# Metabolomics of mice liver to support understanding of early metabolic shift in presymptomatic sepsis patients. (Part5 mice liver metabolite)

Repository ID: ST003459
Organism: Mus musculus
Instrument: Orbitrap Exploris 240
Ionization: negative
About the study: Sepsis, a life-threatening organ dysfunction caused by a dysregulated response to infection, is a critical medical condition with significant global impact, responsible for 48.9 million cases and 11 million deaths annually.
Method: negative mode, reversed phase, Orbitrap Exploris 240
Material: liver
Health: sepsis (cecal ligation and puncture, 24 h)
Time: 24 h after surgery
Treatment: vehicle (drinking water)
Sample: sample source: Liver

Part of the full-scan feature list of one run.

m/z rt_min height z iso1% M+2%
275.906 8.72 8.2e4 - - -
676.797 8.72 7.0e4 - - -
318.798 8.72 4.7e4 - - -
505.801 8.72 4.5e4 - - -
458.861 8.72 3.8e4 - - -
338.874 8.73 1.6e5 - - -
515.823 8.73 1.4e5 - - -
183.856 8.73 1.2e5 - - -
443.831 8.73 1.1e5 - - -
527.808 8.73 5.8e4 - - -
207.931 8.73 5.4e4 - - -
406.862 8.73 5.0e4 - - -
178.904 8.73 4.3e4 - - -
262.858 8.73 4.2e4 - - -
410.812 8.73 4.1e4 - - -
191.932 8.73 4.0e4 - - -
202.929 8.73 3.6e4 - - -
321.872 8.73 3.4e4 - - -
274.960 8.73 3.3e4 - - -
218.868 8.73 3.3e4 - - -
325.906 8.73 3.2e4 - - -
239.903 8.74 9.0e4 - - -
302.912 8.75 5.6e4 - - -
227.901 8.75 4.2e4 - - -
556.720 8.75 3.5e4 - - -
256.921 8.75 3.3e4 - - -
310.931 8.76 9.6e4 - - -
102.934 8.76 7.2e4 - - -
209.923 8.76 7.1e4 - - -
155.897 8.76 4.6e4 - - -
388.155 8.77 9.0e4 - - -
517.779 8.77 3.9e4 - - -
171.947 8.77 3.4e4 - - -
138.907 8.79 1.1e5 - - -
186.934 8.79 5.2e4 - - -
600.237 8.79 3.7e4 - - -
615.268 8.80 2.0e5 1 30 -
559.176 8.80 2.0e5 - - -
624.215 8.80 2.0e5 - - -
647.205 8.80 1.2e5 1 35 -
